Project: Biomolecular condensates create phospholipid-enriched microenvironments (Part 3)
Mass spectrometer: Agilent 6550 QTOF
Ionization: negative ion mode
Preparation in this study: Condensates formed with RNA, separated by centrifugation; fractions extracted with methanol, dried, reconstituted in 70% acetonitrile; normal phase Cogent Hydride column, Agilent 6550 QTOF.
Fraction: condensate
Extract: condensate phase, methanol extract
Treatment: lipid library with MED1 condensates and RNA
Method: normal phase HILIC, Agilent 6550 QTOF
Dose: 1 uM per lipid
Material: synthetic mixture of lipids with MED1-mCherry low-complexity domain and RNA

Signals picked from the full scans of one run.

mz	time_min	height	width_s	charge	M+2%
328.084	26.56	8.5e3	53	-	-
133.010	26.58	1.6e4	150	-	-
180.991	26.58	1.1e4	89	-	-
157.089	26.59	1.2e4	120	-	-
421.105	26.59	9.2e3	44	-	-
157.061	26.59	8.3e3	9	-	-
275.056	26.61	1.2e4	97	-	-
55.018	26.61	9.3e3	55	-	-
309.035	26.63	1.1e4	73	-	-
465.112	26.63	8.9e3	42	-	-
165.020	26.63	8.5e3	7	-	-
205.024	26.64	9.5e3	27	-	-
316.044	26.64	9.2e3	60	-	-
289.030	26.64	9.1e3	36	-	-
192.991	26.66	9.3e3	23	-	-
933.243	26.68	1.3e4	112	-	-
103.023	26.69	1.6e4	6	-	-
339.017	26.71	9.4e3	48	-	-
289.248	26.73	1.1e4	6	-	-
347.003	26.74	9.3e3	58	-	-
231.139	26.74	8.5e3	20	-	-
351.042	26.77	9.4e3	42	-	-
387.083	26.77	8.5e3	23	-	-
197.023	26.79	9.8e3	9	-	-
325.196	26.81	8.4e3	10	-	-
341.009	26.82	1.3e4	123	-	-
248.040	26.86	1.0e4	56	-	-
628.139	26.86	9.3e3	57	-	-
445.106	26.86	8.6e3	58	-	-
294.984	26.87	1.2e4	143	-	-
115.076	26.87	1.0e4	86	-	-
187.063	26.87	9.8e3	68	-	-
234.082	26.87	9.4e3	13	-	-
421.105	26.87	8.6e3	9	-	-
431.091	26.87	8.6e3	7	-	-
249.033	26.87	8.2e3	8	-	-
192.015	26.89	1.4e4	5	-	-
115.040	26.91	9.7e3	8	-	-
347.003	26.91	9.0e3	7	-	-
187.095	26.92	8.3e3	8	-	-
193.010	26.97	1.8e4	5	-	-
235.162	26.97	1.3e4	125	-	-
129.092	27.04	1.3e4	130	-	-
276.168	27.04	9.1e3	9	-	-
202.999	27.06	1.1e4	17	-	-
141.092	27.07	1.2e4	88	-	-
231.050	27.09	1.1e4	103	-	-
420.109	27.11	9.6e3	7	-	-
406.095	27.14	9.3e3	30	-	-
407.090	27.14	9.0e3	9	-	-
463.117	27.16	9.7e3	72	-	-
192.030	27.17	2.3e4	12	-	-
151.076	27.17	1.1e4	17	-	-
103.023	27.19	1.7e4	16	-	-
249.185	27.19	9.1e3	13	-	-
130.994	27.24	1.8e4	6	-	-
142.994	27.25	9.6e3	6	-	-
308.999	27.27	9.4e3	8	-	-
256.236	27.34	1.1e4	103	-	-
145.014	27.39	1.1e4	95	-	-
163.040	27.44	1.0e4	12	-	-
159.939	27.47	1.4e4	161	-	-
207.010	27.52	9.8e3	7	-	-
636.085	27.55	1.1e4	83	-	-
188.025	27.57	1.4e4	148	-	-
141.092	27.60	1.1e4	10	-	-
153.014	27.62	1.1e4	105	-	-
130.994	27.64	1.9e4	24	-	-
369.192	27.65	1.1e4	31	-	-
192.034	27.68	2.4e4	20	-	-
75.009	27.68	1.5e4	149	-	-
231.049	27.68	1.1e4	19	-	-
192.030	27.73	2.3e4	28	-	-
275.057	27.75	1.1e4	19	-	-
354.030	27.77	1.1e4	12	-	-
326.992	27.82	1.2e4	155	-	-
209.154	27.85	1.0e4	11	-	-
256.236	27.87	1.1e4	13	-	-
636.085	27.93	1.1e4	7	-	-
257.139	28.00	1.3e4	157	-	-
1035.992	28.02	1.6e4	158	-	-
265.180	28.03	1.2e4	14	-	-
354.031	28.03	1.1e4	6	-	-
972.139	28.05	1.2e4	141	-	-
289.242	28.07	1.4e4	5	-	-
129.092	28.15	1.1e4	19	-	-
192.030	28.16	2.1e4	16	-	-
185.155	28.30	1.2e4	8	-	-
296.009	28.33	1.1e4	8	-	-
326.991	28.35	1.2e4	8	-	-
265.180	28.38	1.2e4	13	-	-
193.011	28.41	1.8e4	9	-	-
192.015	28.45	1.7e4	15	-	-
289.258	28.51	1.4e4	7	-	-
188.025	28.63	1.2e4	12	-	-
194.090	28.73	1.3e4	25	-	-
130.994	28.74	1.8e4	15	-	-
252.133	28.76	1.2e4	25	-	-
257.139	28.81	1.3e4	22	-	-
237.147	28.89	1.3e4	12	-	-
